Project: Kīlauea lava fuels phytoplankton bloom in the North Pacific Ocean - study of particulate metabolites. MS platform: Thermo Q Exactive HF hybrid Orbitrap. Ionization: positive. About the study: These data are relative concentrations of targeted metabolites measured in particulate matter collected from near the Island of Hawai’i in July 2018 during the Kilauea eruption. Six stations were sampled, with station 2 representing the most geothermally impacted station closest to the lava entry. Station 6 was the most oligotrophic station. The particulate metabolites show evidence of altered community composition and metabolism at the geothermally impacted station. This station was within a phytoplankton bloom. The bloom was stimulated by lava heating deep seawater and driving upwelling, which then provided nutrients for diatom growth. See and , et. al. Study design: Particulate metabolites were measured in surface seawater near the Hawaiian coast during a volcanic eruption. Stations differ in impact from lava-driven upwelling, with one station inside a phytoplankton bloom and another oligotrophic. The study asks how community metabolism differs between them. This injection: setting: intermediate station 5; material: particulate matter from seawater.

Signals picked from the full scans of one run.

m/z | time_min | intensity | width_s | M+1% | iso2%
340.0214 | 1.02 | 9.9e4 | 2 | - | -
187.1441 | 1.02 | 9.1e4 | 6 | - | -
92.5228 | 1.02 | 7.8e4 | 18 | - | -
182.5901 | 1.02 | 6.5e4 | 1 | - | -
119.0858 | 1.02 | 4.7e4 | 1 | - | -
189.9797 | 1.02 | 4.6e4 | 3 | - | -
227.1026 | 1.03 | 3.3e5 | 2 | - | -
141.0471 | 1.03 | 3.0e5 | 2 | - | -
160.1081 | 1.03 | 2.8e5 | 2 | - | -
269.1014 | 1.03 | 2.2e5 | 3 | - | -
199.0577 | 1.03 | 1.3e5 | 3 | - | -
215.1391 | 1.03 | 9.9e4 | 6 | - | -
272.0922 | 1.03 | 9.1e4 | 2 | - | -
155.9933 | 1.03 | 7.9e4 | 2 | - | -
143.0703 | 1.03 | 7.7e4 | 75 | - | -
141.0340 | 1.03 | 6.2e4 | 1 | - | -
157.0285 | 1.03 | 5.1e4 | 2 | - | -
291.0700 | 1.03 | 4.4e5 | 2 | - | -
269.0881 | 1.03 | 4.0e5 | 2 | - | -
290.0860 | 1.03 | 1.9e5 | 2 | - | -
318.9751 | 1.03 | 4.9e4 | 6 | - | -
191.0737 | 1.04 | 2.3e5 | 2 | - | -
122.0602 | 1.04 | 2.0e5 | 2 | - | -
150.0775 | 1.04 | 1.2e5 | 2 | - | -
167.1067 | 1.04 | 8.0e4 | 81 | - | -
245.1207 | 1.04 | 6.1e4 | 2 | - | -
215.9800 | 1.04 | 5.3e4 | 4 | - | -
309.1367 | 1.04 | 5.0e4 | 3 | - | -
180.5743 | 1.04 | 9.2e4 | 4 | - | -
222.1159 | 1.04 | 7.6e4 | 2 | - | -
158.1176 | 1.04 | 6.8e4 | 3 | - | -
153.0408 | 1.05 | 4.1e5 | 2 | - | -
197.0922 | 1.05 | 7.0e4 | 2 | - | -
101.0281 | 1.05 | 5.3e4 | 17 | - | -
171.0628 | 1.05 | 5.1e4 | 4 | - | -
195.1229 | 1.05 | 8.7e5 | 2 | 8 | -
240.1806 | 1.05 | 1.6e5 | 2 | - | -
186.1854 | 1.05 | 8.7e4 | 3 | - | -
196.0461 | 1.05 | 7.5e4 | 6 | - | -
245.9588 | 1.05 | 5.4e4 | 2 | - | -
187.0942 | 1.06 | 9.6e4 | 2 | - | -
212.1493 | 1.06 | 6.2e4 | 1 | - | -
276.9335 | 1.06 | 4.4e4 | 3 | - | -
159.0278 | 1.06 | 3.4e5 | 2 | - | -
182.1038 | 1.06 | 1.2e5 | 2 | - | -
138.0429 | 1.06 | 7.8e4 | 2 | - | -
109.5220 | 1.06 | 5.1e4 | 3 | - | -
165.0911 | 1.06 | 4.1e4 | 4 | - | -
168.0517 | 1.07 | 3.9e5 | 2 | - | -
234.1159 | 1.07 | 3.2e5 | 3 | - | -
135.1016 | 1.07 | 6.8e4 | 7 | - | -
194.0098 | 1.07 | 5.0e4 | 11 | - | -
196.0169 | 1.07 | 4.5e4 | 4 | - | -
318.1661 | 1.07 | 4.2e4 | 2 | - | -
157.0836 | 1.08 | 8.7e5 | 4 | 8 | -
127.0504 | 1.08 | 7.0e5 | 2 | - | -
219.1340 | 1.08 | 2.1e5 | 4 | - | -
231.0840 | 1.08 | 2.0e5 | 3 | - | -
239.1027 | 1.08 | 7.2e4 | 2 | - | -
212.0230 | 1.08 | 6.3e4 | 4 | - | -
177.0135 | 1.08 | 5.1e4 | 2 | - | -
169.5638 | 1.08 | 4.7e4 | 6 | - | -
279.0898 | 1.08 | 5.3e4 | 2 | - | -
123.0489 | 1.08 | 5.0e4 | 3 | - | -
350.7436 | 1.08 | 4.1e4 | 2 | - | -
181.1274 | 1.09 | 5.4e5 | 2 | 12 | -
174.9534 | 1.09 | 2.8e5 | 364 | - | -
122.0603 | 1.09 | 2.3e5 | 4 | - | -
110.5220 | 1.09 | 1.2e5 | 5 | - | -
153.0910 | 1.09 | 1.1e5 | 97 | - | -
166.0725 | 1.09 | 6.9e4 | 2 | - | -
111.0920 | 1.09 | 5.5e4 | 10 | - | -
200.0076 | 1.09 | 4.5e4 | 3 | - | -
275.8530 | 1.09 | 3.6e4 | 1 | - | -
157.0419 | 1.09 | 1.6e5 | 2 | - | -
225.0870 | 1.09 | 1.6e5 | 3 | - | -
144.1383 | 1.09 | 1.1e5 | 4 | - | -
311.0662 | 1.09 | 6.6e4 | 2 | - | -
195.0687 | 1.09 | 6.1e4 | 2 | - | -
167.0681 | 1.09 | 4.7e4 | 4 | - | -
233.9596 | 1.09 | 4.3e4 | 3 | - | -
286.9496 | 1.09 | 4.0e4 | 3 | - | -
172.9564 | 1.10 | 8.7e5 | 407 | - | -
284.0991 | 1.10 | 7.3e5 | 2 | 12 | -
186.0387 | 1.10 | 4.4e5 | 2 | - | -
263.1497 | 1.10 | 3.6e5 | 2 | 26 | -
289.0842 | 1.10 | 2.6e5 | 2 | - | -
306.0810 | 1.10 | 2.0e5 | 2 | - | -
343.1501 | 1.10 | 7.5e4 | 2 | - | -
163.0753 | 1.10 | 5.1e4 | 44 | - | -
159.5597 | 1.10 | 5.1e4 | 5 | - | -
208.0207 | 1.10 | 5.0e4 | 1 | - | -
180.0445 | 1.10 | 4.9e4 | 10 | - | -
210.8558 | 1.10 | 3.7e4 | 2 | - | -
112.0509 | 1.10 | 2.0e5 | 3 | - | -
294.1813 | 1.10 | 1.4e5 | 3 | - | -
217.1546 | 1.10 | 1.2e5 | 4 | - | -
170.9577 | 1.10 | 7.0e4 | 161 | - | -
253.1184 | 1.10 | 6.3e4 | 2 | - | -
154.9802 | 1.10 | 4.8e4 | 12 | - | -
